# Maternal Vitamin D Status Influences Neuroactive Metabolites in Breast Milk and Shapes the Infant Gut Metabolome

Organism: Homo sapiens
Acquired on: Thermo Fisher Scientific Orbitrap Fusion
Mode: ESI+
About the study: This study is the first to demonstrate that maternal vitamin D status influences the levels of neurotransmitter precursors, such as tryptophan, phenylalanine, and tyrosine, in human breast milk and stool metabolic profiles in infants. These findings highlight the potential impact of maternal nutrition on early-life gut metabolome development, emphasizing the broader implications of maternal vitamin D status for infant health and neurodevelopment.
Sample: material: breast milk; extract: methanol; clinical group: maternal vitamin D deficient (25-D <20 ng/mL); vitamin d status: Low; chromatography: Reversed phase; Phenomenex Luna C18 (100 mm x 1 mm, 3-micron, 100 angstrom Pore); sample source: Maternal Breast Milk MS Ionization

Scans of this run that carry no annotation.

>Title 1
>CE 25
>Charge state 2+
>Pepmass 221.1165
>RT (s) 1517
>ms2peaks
371.3082(27)
341.3698(30)
328.1771(29)
241.3606(30)
202.0777(100)
198.9777(32)
173.5436(56)
147.1107(32)
139.9881(31)
105.1839(36)
89.2561(30)
78.6847(29)
69.6243(31)

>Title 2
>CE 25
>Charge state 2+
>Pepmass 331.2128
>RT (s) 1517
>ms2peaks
628.5978(9)
331.2090(53)
309.2085(11)
308.2141(33)
307.2123(63)
252.8589(10)
239.1130(58)
238.9724(10)
221.1555(9)
202.0777(26)
194.0302(25)
176.9890(11)
173.5464(22)
172.0134(13)
171.0140(100)
155.0190(14)
98.9841(40)
78.8964(9)

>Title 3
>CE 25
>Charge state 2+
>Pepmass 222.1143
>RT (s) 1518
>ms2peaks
350.0023(11)
331.5730(12)
302.0189(12)
225.0430(100)
219.7222(11)
202.0777(35)
201.2932(10)
198.9774(17)
177.1272(17)
173.5450(25)
156.4338(11)
149.0231(13)

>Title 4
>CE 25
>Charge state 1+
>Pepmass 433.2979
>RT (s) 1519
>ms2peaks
433.2981(64)
393.2974(100)
299.0794(4)
297.1007(2)
283.0844(3)
282.1080(2)
281.1059(6)
267.0898(7)
252.0174(5)
247.0119(7)
232.9964(4)
229.0015(23)
214.9857(6)
213.0065(7)
202.0777(4)
198.9909(3)
197.0114(5)

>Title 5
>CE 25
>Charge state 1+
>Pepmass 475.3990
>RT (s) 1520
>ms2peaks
475.3998(90)
458.3915(6)
457.3895(14)
435.2990(11)
434.3004(29)
433.2977(18)
391.3062(16)
239.1128(26)
230.0006(5)
229.0013(8)
223.1176(9)
221.1022(15)
202.0777(9)
194.0299(4)
171.0139(100)
155.0191(20)
153.0034(33)
133.0860(5)

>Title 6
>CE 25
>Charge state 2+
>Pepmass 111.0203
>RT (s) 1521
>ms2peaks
202.0777(22)
173.5485(16)
156.9906(20)
133.9746(30)
131.9742(30)
116.9719(25)
115.9640(70)
113.9636(33)
111.0202(60)
108.5175(100)
106.0149(24)
100.0110(34)
99.5122(58)
98.5120(63)
97.0095(99)
88.5032(19)
87.0040(25)
69.0448(84)

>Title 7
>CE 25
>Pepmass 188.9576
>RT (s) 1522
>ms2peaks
188.9577(7)
178.9145(2)
165.9416(10)
147.9310(49)
106.9045(100)

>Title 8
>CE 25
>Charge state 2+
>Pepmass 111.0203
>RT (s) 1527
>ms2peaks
202.0777(18)
156.9903(17)
133.9746(27)
131.9742(22)
116.9718(12)
115.9640(51)
113.9637(32)
111.0202(47)
108.5175(73)
106.0148(22)
100.0111(25)
99.5122(43)
98.5120(44)
97.0095(100)
88.5032(26)
88.0043(12)
87.0041(32)
69.0448(85)

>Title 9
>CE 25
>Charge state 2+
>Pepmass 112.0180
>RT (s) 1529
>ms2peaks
202.0777(23)
173.5455(15)
135.9700(17)
133.9745(20)
118.9674(13)
117.9594(29)
116.9718(11)
116.9618(17)
115.9639(45)
100.5099(32)
100.0111(11)
99.5122(51)
98.0071(26)
97.0096(28)
89.0020(100)
88.5061(14)
88.5032(54)
88.0043(99)

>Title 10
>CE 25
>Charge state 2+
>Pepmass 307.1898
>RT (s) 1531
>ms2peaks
413.7470(40)
394.3634(37)
314.5634(42)
262.6106(37)
255.3182(33)
252.8632(31)
217.9914(37)
217.5152(35)
202.0777(100)
173.5452(67)
160.7918(42)
148.2326(32)
145.9040(34)
115.7100(39)
106.9599(34)
101.7228(35)
76.1362(37)

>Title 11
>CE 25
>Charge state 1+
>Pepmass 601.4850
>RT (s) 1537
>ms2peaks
601.4860(100)
435.2774(2)
299.0803(2)
297.1010(4)
283.0849(4)
281.1056(7)
267.0899(5)
247.0120(4)
232.9963(2)
230.9798(2)
230.0015(2)
229.0014(26)
214.9859(10)
213.0065(9)
210.9905(1)
202.0777(2)
198.9908(3)
197.0116(4)

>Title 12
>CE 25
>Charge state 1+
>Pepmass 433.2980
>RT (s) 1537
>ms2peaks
433.2981(63)
393.2975(100)
299.0798(5)
297.1004(5)
283.0850(8)
281.1053(11)
267.0899(9)
265.0755(2)
247.0125(3)
232.9961(4)
230.9813(2)
230.0010(2)
229.0014(38)
214.9858(10)
213.0067(15)
202.0777(4)
198.9907(4)
197.0117(10)

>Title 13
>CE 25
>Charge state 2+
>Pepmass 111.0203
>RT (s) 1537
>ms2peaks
202.0777(16)
156.9905(20)
133.9746(24)
131.9743(17)
115.9640(33)
113.9636(18)
111.0202(48)
108.5175(69)
106.0147(26)
100.0110(14)
99.5122(33)
98.5120(35)
97.0095(100)
96.0094(11)
88.5033(11)
88.0043(15)
87.0040(25)
69.0448(76)

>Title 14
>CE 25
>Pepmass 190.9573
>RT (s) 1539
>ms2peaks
190.9572(8)
169.0347(4)
167.9412(10)
167.0554(3)
151.9309(3)
150.0265(3)
149.9306(46)
149.0231(11)
133.9870(2)
108.9042(100)
106.9048(3)
59.0492(7)

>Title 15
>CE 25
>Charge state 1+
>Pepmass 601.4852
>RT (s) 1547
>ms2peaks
601.4855(100)
435.2775(2)
299.0796(3)
297.1007(5)
283.0847(6)
281.1056(9)
267.0898(6)
247.0119(3)
232.9962(2)
230.9808(2)
230.0015(3)
229.0015(33)
214.9858(11)
213.0066(10)
210.9912(2)
202.0777(2)
198.9908(4)
197.0117(6)

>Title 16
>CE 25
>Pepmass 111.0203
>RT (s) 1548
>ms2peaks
111.0202(42)
106.0148(38)
100.1172(7)
100.0110(18)
97.0095(95)
96.0095(11)
88.0043(16)
87.0040(20)
70.0481(9)
69.0448(100)
57.9349(7)
57.9246(6)

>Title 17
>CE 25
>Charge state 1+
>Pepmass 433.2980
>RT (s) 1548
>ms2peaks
433.2977(44)
393.2973(100)
351.1837(5)
299.0797(9)
297.0997(8)
283.0847(11)
281.1055(12)
267.0897(9)
252.0170(8)
247.0120(11)
238.0017(4)
232.9964(9)
230.0011(4)
229.0015(39)
214.9858(14)
213.0065(11)
202.0777(6)
197.0115(8)

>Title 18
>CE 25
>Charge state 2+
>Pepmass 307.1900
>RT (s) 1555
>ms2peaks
409.6829(34)
407.0576(39)
381.8055(35)
202.0777(100)
167.0740(37)
158.9285(40)
147.2448(34)
101.7159(37)
78.9851(41)
77.7319(42)
76.5225(31)

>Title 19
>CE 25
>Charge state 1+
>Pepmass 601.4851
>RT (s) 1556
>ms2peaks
601.4855(100)
435.2772(2)
299.0796(4)
297.1003(4)
283.0849(5)
281.1056(7)
267.0899(5)
247.0121(4)
232.9961(3)
230.9810(2)
230.0017(3)
229.0014(35)
214.9858(12)
213.0065(12)
210.9910(2)
202.0777(2)
198.9908(4)
197.0117(6)

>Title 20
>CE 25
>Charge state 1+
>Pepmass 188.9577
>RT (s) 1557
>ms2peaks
165.9415(10)
150.9402(2)
150.9321(3)
147.9310(48)
106.9045(100)

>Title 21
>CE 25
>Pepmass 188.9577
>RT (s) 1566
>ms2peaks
165.9417(12)
150.9582(2)
150.9393(3)
150.9329(2)
147.9310(52)
106.9045(100)

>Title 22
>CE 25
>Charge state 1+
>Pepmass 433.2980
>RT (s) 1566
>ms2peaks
433.2981(70)
393.2974(100)
351.1839(4)
299.0794(7)
297.1008(7)
283.0847(11)
281.1056(15)
267.0900(9)
247.0123(7)
230.9803(3)
230.0016(4)
229.0014(50)
214.9859(13)
213.0066(15)
210.9916(3)
202.0777(5)
198.9910(5)
197.0116(8)

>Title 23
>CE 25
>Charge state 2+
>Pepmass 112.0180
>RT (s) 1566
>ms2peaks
202.0777(20)
135.9702(11)
133.9747(18)
117.9593(23)
116.9716(9)
116.9618(12)
115.9640(46)
100.5099(19)
100.0109(9)
99.5122(26)
98.0072(17)
97.0094(26)
89.0020(64)
88.5059(9)
88.5032(27)
88.0043(100)
79.4980(12)
78.9989(10)

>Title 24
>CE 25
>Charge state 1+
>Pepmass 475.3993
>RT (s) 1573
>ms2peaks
475.4005(100)
435.2978(13)
434.3006(36)
433.2992(29)
407.3008(6)
391.3054(13)
267.0907(4)
262.1291(6)
252.0176(5)
240.1147(4)
239.1130(27)
230.0011(4)
229.0015(10)
202.0777(10)
194.0300(23)
172.0132(5)
171.0139(88)
155.0190(17)

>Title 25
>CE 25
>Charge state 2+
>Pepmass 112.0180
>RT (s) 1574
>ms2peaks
202.0777(27)
174.8646(10)
135.9699(12)
133.9746(21)
117.9594(33)
116.9717(18)
116.9619(13)
115.9639(50)
101.7600(11)
101.2944(10)
100.5099(30)
100.0111(22)
99.5121(47)
98.0072(21)
97.0094(27)
89.0020(61)
88.5032(45)
88.0043(100)

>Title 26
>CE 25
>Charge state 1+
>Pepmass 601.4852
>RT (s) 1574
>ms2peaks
601.4865(15)
306.1006(7)
299.0798(12)
297.1007(13)
283.0850(17)
281.1056(33)
267.0898(18)
252.0174(23)
247.0119(34)
238.0018(10)
236.0228(9)
232.9964(23)
230.0013(10)
229.0014(100)
214.9858(31)
213.0065(35)
198.9909(11)
197.0115(24)

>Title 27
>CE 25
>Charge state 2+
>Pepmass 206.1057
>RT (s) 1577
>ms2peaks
297.5255(5)
202.0777(18)
184.0013(42)
173.5462(9)
165.9910(9)
165.1132(8)
163.9843(9)
156.9906(30)
133.9746(39)
123.1934(6)
116.9714(6)
115.9639(100)
106.7716(6)
102.3242(6)
100.5975(5)
88.8601(5)
82.9958(5)
82.6397(5)

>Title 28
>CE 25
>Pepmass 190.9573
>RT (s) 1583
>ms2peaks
190.9569(2)
167.9413(11)
150.9389(3)
150.9280(3)
149.9306(53)
149.0231(7)
143.9972(2)
108.9041(100)
59.0492(7)

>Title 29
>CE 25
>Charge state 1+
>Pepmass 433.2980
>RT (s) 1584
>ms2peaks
433.2979(77)
393.2974(100)
351.1823(3)
299.0798(8)
297.1005(10)
283.0848(11)
281.1054(13)
267.0898(10)
247.0121(5)
232.9962(4)
230.9804(3)
230.0012(4)
229.0014(48)
214.9859(12)
213.0065(15)
202.0777(4)
198.9910(6)
197.0118(7)

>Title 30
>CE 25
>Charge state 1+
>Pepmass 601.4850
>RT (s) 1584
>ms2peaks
601.4855(100)
299.0800(3)
297.1006(3)
283.0849(4)
281.1056(7)
267.0899(5)
252.0175(7)
248.9917(2)
247.0120(7)
238.0017(3)
236.0229(2)
232.9964(5)
230.0016(3)
229.0014(27)
214.9858(7)
213.0066(10)
198.9910(3)
197.0117(6)
